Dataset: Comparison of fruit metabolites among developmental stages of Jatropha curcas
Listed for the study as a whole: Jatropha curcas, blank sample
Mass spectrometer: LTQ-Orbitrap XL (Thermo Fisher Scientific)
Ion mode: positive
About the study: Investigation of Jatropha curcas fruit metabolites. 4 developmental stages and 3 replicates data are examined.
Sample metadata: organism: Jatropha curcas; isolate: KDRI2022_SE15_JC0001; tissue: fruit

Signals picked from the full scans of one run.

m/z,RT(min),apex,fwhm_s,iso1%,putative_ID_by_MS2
235.180,5.75,2.2e6,13,15,
171.017,5.75,1.9e6,6,-,
150.076,5.75,1.9e6,5,9,
121.122,5.75,1.3e6,7,-,
399.144,5.75,9.0e5,6,-,
106.050,5.77,7.0e6,8,4,
133.061,5.77,3.7e6,5,3,
541.116,5.80,1.8e6,22,18,
185.032,5.80,1.3e6,5,16,
164.092,5.80,1.1e6,6,-,
134.045,5.83,2.0e7,8,4,
636.198,5.83,9.9e5,8,25,
185.032,5.85,3.8e6,8,5,
104.107,5.85,1.9e6,5,-,
116.034,5.85,1.7e6,8,4,
147.076,5.88,9.5e7,10,0,
130.050,5.88,1.1e7,6,5,
293.145,5.88,5.4e6,6,11,
649.230,5.91,2.2e6,9,24,
104.107,5.93,2.6e7,6,0,
148.060,5.93,2.0e6,5,-,
184.073,5.93,1.6e6,9,4,
105.110,5.93,1.4e6,5,5,
252.108,5.93,8.9e5,8,8,
104.071,5.96,2.7e7,6,-,
120.066,5.96,6.2e6,8,5,
104.107,5.98,7.9e7,9,0,
147.076,5.98,2.5e7,12,20,
132.066,5.98,2.8e6,6,5,
606.224,5.98,1.7e6,6,25,
104.107,6.01,6.9e7,8,0,
104.071,6.01,3.6e7,8,4,
148.061,6.01,1.3e7,6,7,
134.081,6.01,1.1e7,9,5,
105.110,6.01,4.2e6,8,2,
446.187,6.01,8.8e5,9,16,
148.060,6.03,1.5e7,12,6,
145.050,6.03,1.4e6,5,-,
650.214,6.03,8.7e5,9,23,
132.066,6.06,2.2e6,11,-,
163.060,6.06,2.0e6,6,-,
127.039,6.06,1.1e6,6,-,
490.177,6.06,8.8e5,11,-,
258.110,6.09,4.1e6,9,9,
176.103,6.09,2.0e6,8,5,
564.214,6.09,1.7e6,6,21,
417.160,6.11,5.4e6,8,17,
455.116,6.11,4.5e6,9,16,
255.107,6.11,3.7e6,8,9,
434.187,6.11,3.2e6,9,16,
183.086,6.11,9.5e5,11,7,
163.060,6.14,3.2e6,9,5,
366.139,6.14,1.8e6,11,15,
166.053,6.14,1.6e6,9,8,
121.122,6.14,1.4e6,9,-,
164.092,6.14,1.1e6,9,5,
325.113,6.16,2.3e7,8,13,
198.097,6.16,3.4e6,11,6,
127.039,6.16,1.7e6,17,8,
102.091,6.16,1.6e6,11,-,
289.092,6.16,1.6e6,8,11,
219.026,6.19,5.8e6,12,6,
145.050,6.19,4.4e6,19,6,
360.150,6.19,3.3e6,11,12,
180.087,6.19,2.3e6,11,7,
134.056,6.19,1.2e6,5,-,
177.062,6.24,1.6e7,6,4,
134.056,6.24,2.8e6,5,3,
593.215,6.24,9.9e5,9,18,
204.086,6.27,6.0e7,9,9,
134.081,6.27,9.6e6,12,-,
146.081,6.27,5.4e6,9,7,
153.076,6.27,1.9e6,14,4,
129.066,6.27,9.1e5,5,-,
215.018,6.29,2.7e6,9,4,
353.116,6.29,1.1e6,9,8,
177.062,6.32,1.6e7,8,4,
176.092,6.32,3.7e6,9,6,
134.056,6.32,2.5e6,11,3,
129.066,6.34,1.8e7,6,5,C5H9N2O2+
146.081,6.34,6.3e6,8,6,
191.103,6.34,1.6e6,9,9,
431.162,6.37,2.3e6,8,13,
118.086,6.37,1.6e6,5,7,
293.063,6.39,4.2e6,8,10,
519.178,6.39,2.0e6,17,16,
383.166,6.39,8.4e5,6,16,
255.107,6.42,7.2e6,10,10,
272.134,6.42,5.4e6,10,10,
388.181,6.42,3.6e6,8,16,
102.091,6.42,1.8e6,16,-,
476.197,6.45,1.8e6,8,18,
360.150,6.48,7.4e6,12,13,
381.079,6.48,4.1e6,15,13,
174.076,6.48,2.5e6,10,8,
163.060,6.48,2.0e6,12,-,
343.123,6.48,1.4e6,12,13,
160.097,6.48,1.4e6,5,-,
148.097,6.48,1.3e6,5,-,
117.074,6.48,1.3e6,5,10,
702.266,6.48,1.2e6,10,25,
251.076,6.48,9.4e5,12,9,
370.171,6.51,1.5e6,10,13,
116.068,6.51,9.3e5,8,-,
148.060,6.51,8.8e5,10,-,
116.071,6.53,6.5e7,10,6,
458.187,6.53,4.5e6,8,18,
490.213,6.53,2.0e6,9,21,
231.134,6.53,1.6e6,9,11,
116.071,6.56,6.2e7,9,7,
160.097,6.56,7.6e6,8,7,
148.097,6.56,6.5e6,10,7,C6H14NO3+
116.071,6.59,4.4e7,9,10,
145.050,6.59,2.4e6,26,-,
430.192,6.59,1.0e6,7,14,
593.192,6.59,9.4e5,10,26,
153.076,6.62,5.4e6,10,6,
315.129,6.62,4.2e6,9,12,
353.084,6.62,2.1e6,9,10,
146.081,6.62,2.0e6,17,-,
332.155,6.62,1.8e6,9,10,
161.092,6.62,1.1e6,10,6,
205.118,6.65,6.2e6,9,8,
138.055,6.65,2.4e6,5,-,
147.022,6.65,1.8e6,9,4,
102.091,6.65,1.7e6,20,-,
121.122,6.65,1.6e6,32,-,
222.097,6.65,1.4e6,10,9,
187.108,6.65,1.4e6,9,9,
190.119,6.65,9.9e5,9,-,
193.071,6.68,6.8e6,10,7,
335.064,6.68,3.1e6,8,10,
210.097,6.68,1.4e6,10,8,
428.037,6.68,8.7e5,13,13,
171.076,6.71,1.1e6,8,7,
263.016,6.73,5.6e6,18,8,
139.058,6.73,2.7e6,5,5,
138.055,6.76,6.5e7,11,0,
242.087,6.76,5.7e6,16,7,
176.092,6.76,2.3e6,8,7,
224.077,6.76,1.8e6,16,6,
189.039,6.76,1.7e6,16,7,
207.050,6.76,1.2e6,16,8,
225.061,6.76,1.0e6,16,7,
275.103,6.78,1.5e6,8,15,
138.055,6.81,7.2e7,6,0,
160.097,6.81,1.4e6,8,-,
694.204,6.81,1.2e6,14,28,
175.108,6.84,1.4e7,5,-,
162.113,6.84,2.2e6,8,7,
263.087,6.84,1.4e6,8,11,
238.038,6.89,2.0e6,10,8,
175.108,6.92,8.6e7,8,7,
349.208,6.92,3.8e6,7,16,
123.055,6.92,9.4e5,6,7,
255.098,6.95,5.7e6,10,12,
193.071,6.97,2.9e6,10,-,
249.037,6.97,1.2e6,9,5,
228.108,6.97,8.9e5,10,7,
147.065,6.97,8.8e5,10,6,
145.050,7.00,1.7e6,10,-,
146.045,7.06,8.2e6,7,6,
102.091,7.06,2.1e6,25,-,
145.050,7.06,2.0e6,21,-,
121.122,7.06,1.7e6,28,-,
756.277,7.06,1.4e6,8,31,
210.061,7.06,1.2e6,7,-,
330.139,7.06,9.0e5,8,15,
356.119,7.09,3.0e6,8,13,
256.081,7.09,2.9e6,10,11,
144.102,7.09,2.4e6,7,-,
205.118,7.09,1.1e6,7,-,
447.171,7.09,1.0e6,7,17,
174.076,7.11,3.3e6,6,-,
238.092,7.11,3.2e6,6,8,
244.093,7.11,2.5e6,6,-,
322.150,7.11,2.0e6,5,14,
148.097,7.11,1.9e6,6,-,
348.070,7.11,1.6e6,6,8,
265.092,7.11,1.5e6,6,-,
300.129,7.11,1.2e6,6,8,
332.562,7.11,1.2e6,8,21,
118.086,7.11,1.2e6,5,-,
664.117,7.11,1.1e6,6,19,
173.045,7.11,1.1e6,8,8,
192.050,7.11,1.1e6,5,-,
173.056,7.11,1.0e6,6,-,
232.118,7.11,9.2e5,6,-,
160.097,7.14,1.7e7,5,7,
130.098,7.14,1.7e6,6,-,
146.092,7.14,1.3e6,6,-,
219.134,7.14,1.1e6,6,-,
307.083,7.17,1.0e7,13,20,
130.086,7.17,2.1e6,10,-,
118.086,7.19,3.1e7,5,5,
144.102,7.19,1.5e7,8,8,
613.159,7.19,1.2e6,13,20,
308.081,7.19,8.7e5,13,23,
118.086,7.27,2.1e7,11,-,
144.102,7.27,1.7e7,8,7,
